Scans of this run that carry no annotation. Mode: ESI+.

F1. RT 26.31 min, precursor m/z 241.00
68.908 ... 12 | 211.042 ... 14 | 213.994 ... 100 | 223.978 ... 21 | 232.004 ... 63

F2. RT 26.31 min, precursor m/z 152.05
58.066 ... 26 | 59.074 ... 29 | 69.001 ... 1 | 70.889 ... 2 | 142.105 ... 2 | 152.048 ... 100

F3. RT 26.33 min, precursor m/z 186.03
52.027 ... 5 | 83.086 ... 7 | 88.022 ... 100 | 128.954 ... 7 | 130.939 ... 7 | 163.019 ... 51
181.029 ... 32 | 184.123 ... 6

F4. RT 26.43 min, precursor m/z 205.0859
57.071 ... 21 | 93.043 ... 4 | 116.053 ... 16 | 149.024 ... 100

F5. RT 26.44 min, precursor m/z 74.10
61.144 ... 1 | 65.063 ... 2 | 66.083 ... 1 | 66.252 ... 1 | 69.245 ... 2 | 74.097 ... 100

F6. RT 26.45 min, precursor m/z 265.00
223.977 ... 28 | 241.964 ... 5 | 241.988 ... 100 | 256.004 ... 32

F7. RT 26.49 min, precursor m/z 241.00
59.914 ... 16 | 83.909 ... 15 | 167.932 ... 16 | 213.993 ... 100 | 223.978 ... 38 | 232.005 ... 73

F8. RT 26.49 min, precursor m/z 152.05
50.984 ... 1 | 56.021 ... 2 | 58.066 ... 24 | 59.074 ... 32 | 152.048 ... 100

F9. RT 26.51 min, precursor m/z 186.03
52.945 ... 5 | 53.913 ... 4 | 62.063 ... 5 | 83.087 ... 8 | 88.022 ... 100 | 163.018 ... 46
181.030 ... 36

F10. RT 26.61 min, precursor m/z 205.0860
57.071 ... 17 | 116.053 ... 13 | 149.024 ... 100

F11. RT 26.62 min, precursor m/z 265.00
66.907 ... 2 | 78.990 ... 2 | 98.920 ... 2 | 107.897 ... 2 | 179.842 ... 2 | 203.848 ... 3
223.978 ... 37 | 241.988 ... 100 | 256.003 ... 22 | 265.004 ... 78

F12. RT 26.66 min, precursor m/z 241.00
66.051 ... 14 | 213.994 ... 100 | 223.978 ... 27 | 232.004 ... 80

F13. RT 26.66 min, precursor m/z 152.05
53.042 ... 1 | 58.066 ... 22 | 59.074 ... 31 | 59.909 ... 2 | 88.933 ... 2 | 99.948 ... 2
152.048 ... 100

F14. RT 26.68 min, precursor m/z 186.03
69.986 ... 7 | 88.022 ... 100 | 108.145 ... 6 | 110.885 ... 7 | 128.955 ... 10 | 138.981 ... 7
150.152 ... 6 | 163.018 ... 69 | 181.029 ... 54

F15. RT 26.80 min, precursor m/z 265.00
131.136 ... 3 | 175.830 ... 2 | 223.957 ... 3 | 223.977 ... 41 | 241.964 ... 5 | 241.988 ... 100
256.004 ... 27 | 261.709 ... 2

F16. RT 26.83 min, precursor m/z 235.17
54.017 ... 5 | 57.071 ... 8 | 59.931 ... 7 | 106.931 ... 7 | 109.964 ... 7 | 118.911 ... 7
128.954 ... 100 | 144.993 ... 12 | 166.906 ... 8 | 212.840 ... 10 | 235.170 ... 52

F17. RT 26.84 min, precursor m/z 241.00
50.023 ... 13 | 213.992 ... 100 | 232.004 ... 95

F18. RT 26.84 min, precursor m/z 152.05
58.066 ... 25 | 59.074 ... 35 | 152.048 ... 100

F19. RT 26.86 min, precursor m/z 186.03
83.086 ... 10 | 88.022 ... 100 | 128.954 ... 7 | 163.019 ... 55 | 181.029 ... 36

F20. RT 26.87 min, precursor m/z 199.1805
69.071 ... 17 | 69.915 ... 3 | 74.097 ... 100 | 78.961 ... 3 | 100.076 ... 29 | 111.118 ... 15
175.985 ... 3 | 199.182 ... 27

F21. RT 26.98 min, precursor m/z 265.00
85.087 ... 2 | 223.977 ... 34 | 241.988 ... 100 | 256.004 ... 28 | 261.230 ... 3

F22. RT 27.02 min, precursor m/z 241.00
144.071 ... 4 | 213.993 ... 21 | 223.978 ... 8 | 232.003 ... 20 | 241.004 ... 100

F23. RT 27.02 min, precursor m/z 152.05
58.066 ... 28 | 59.074 ... 34 | 67.109 ... 2 | 121.628 ... 2 | 152.048 ... 100

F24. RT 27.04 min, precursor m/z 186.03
88.022 ... 100 | 124.115 ... 6 | 163.019 ... 49 | 169.108 ... 7 | 181.029 ... 37

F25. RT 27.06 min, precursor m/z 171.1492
55.055 ... 2 | 72.045 ... 55 | 83.086 ... 10 | 89.072 ... 100 | 171.150 ... 88

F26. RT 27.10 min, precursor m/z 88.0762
70.066 ... 31 | 72.045 ... 7 | 72.082 ... 11 | 88.077 ... 100

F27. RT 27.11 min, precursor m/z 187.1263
83.086 ... 13 | 88.022 ... 100 | 100.975 ... 3 | 128.954 ... 5 | 187.127 ... 48

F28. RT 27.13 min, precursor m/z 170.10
72.045 ... 43 | 83.086 ... 8 | 85.931 ... 4 | 89.072 ... 100 | 170.097 ... 80

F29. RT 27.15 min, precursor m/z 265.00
223.977 ... 36 | 241.988 ... 100 | 256.003 ... 30

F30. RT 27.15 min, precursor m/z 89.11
70.066 ... 56 | 71.069 ... 9 | 72.045 ... 49 | 72.082 ... 100

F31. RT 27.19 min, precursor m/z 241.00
99.011 ... 4 | 213.993 ... 25 | 223.977 ... 16 | 232.004 ... 26 | 241.004 ... 100

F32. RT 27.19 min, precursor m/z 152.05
50.128 ... 1 | 52.460 ... 2 | 58.066 ... 25 | 59.074 ... 29 | 77.690 ... 2 | 119.600 ... 2
128.725 ... 2 | 152.048 ... 100

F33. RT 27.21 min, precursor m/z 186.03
83.086 ... 6 | 88.022 ... 100 | 100.880 ... 5 | 120.889 ... 5 | 120.995 ... 4 | 163.019 ... 43
181.029 ... 25

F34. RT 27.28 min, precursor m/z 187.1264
83.086 ... 18 | 88.022 ... 100 | 105.049 ... 4 | 163.018 ... 4 | 187.127 ... 44

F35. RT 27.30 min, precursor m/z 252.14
73.888 ... 7 | 98.985 ... 100 | 104.108 ... 42 | 223.976 ... 8 | 241.989 ... 31 | 247.313 ... 7

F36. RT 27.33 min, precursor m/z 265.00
53.011 ... 2 | 54.043 ... 2 | 167.214 ... 2 | 223.978 ... 42 | 241.988 ... 100 | 256.004 ... 23
265.004 ... 83

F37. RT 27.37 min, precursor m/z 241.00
69.990 ... 3 | 122.013 ... 4 | 213.993 ... 21 | 223.979 ... 12 | 232.004 ... 21 | 241.004 ... 100

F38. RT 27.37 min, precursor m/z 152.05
58.066 ... 25 | 59.074 ... 41 | 104.971 ... 2 | 152.048 ... 100

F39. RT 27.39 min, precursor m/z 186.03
57.023 ... 4 | 83.086 ... 10 | 88.022 ... 100 | 163.019 ... 57 | 181.029 ... 48

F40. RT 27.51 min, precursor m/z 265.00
81.977 ... 2 | 159.114 ... 2 | 164.838 ... 3 | 196.967 ... 4 | 223.977 ... 34 | 241.988 ... 100
256.004 ... 28

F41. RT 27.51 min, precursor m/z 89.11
70.066 ... 62 | 71.069 ... 3 | 72.045 ... 46 | 72.082 ... 100

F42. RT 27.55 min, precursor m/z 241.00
66.992 ... 11 | 103.902 ... 10 | 213.993 ... 100 | 223.978 ... 12 | 232.004 ... 53

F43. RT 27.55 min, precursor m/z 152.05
58.066 ... 26 | 59.074 ... 33 | 113.106 ... 2 | 152.048 ... 100

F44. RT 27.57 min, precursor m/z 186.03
83.087 ... 8 | 88.022 ... 100 | 128.954 ... 7 | 138.072 ... 6 | 148.856 ... 6 | 163.019 ... 53
181.029 ... 41

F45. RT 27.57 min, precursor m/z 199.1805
62.895 ... 2 | 69.071 ... 22 | 72.046 ... 4 | 74.097 ... 100 | 95.061 ... 4 | 100.077 ... 29
111.118 ... 21 | 150.143 ... 3 | 175.986 ... 5 | 199.181 ... 23

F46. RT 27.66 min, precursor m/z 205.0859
53.924 ... 4 | 57.071 ... 21 | 116.054 ... 21 | 149.024 ... 100

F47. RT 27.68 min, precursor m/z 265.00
86.106 ... 2 | 87.077 ... 2 | 155.027 ... 2 | 182.228 ... 2 | 196.967 ... 3 | 223.978 ... 33
241.988 ... 100 | 256.003 ... 30

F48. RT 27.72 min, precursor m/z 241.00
66.002 ... 20 | 84.043 ... 17 | 173.818 ... 18 | 213.993 ... 100 | 223.977 ... 25 | 232.004 ... 81

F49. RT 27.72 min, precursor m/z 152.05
51.078 ... 2 | 58.066 ... 26 | 59.074 ... 36 | 89.061 ... 3 | 152.048 ... 100

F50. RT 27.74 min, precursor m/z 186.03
88.022 ... 100 | 128.955 ... 10 | 163.019 ... 92 | 181.030 ... 34

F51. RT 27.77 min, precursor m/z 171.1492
72.045 ... 54 | 83.086 ... 9 | 89.072 ... 100 | 154.841 ... 2 | 171.150 ... 86

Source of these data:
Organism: Flavobacterium_sp
Acquired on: Q Exactive
Preparation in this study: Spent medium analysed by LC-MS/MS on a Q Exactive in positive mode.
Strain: URHB0058
Material: spent medium
Method: Q Exactive, positive mode, LC-MS/MS
Treatment: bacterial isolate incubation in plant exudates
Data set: Avena isolates exudates uptake
Repository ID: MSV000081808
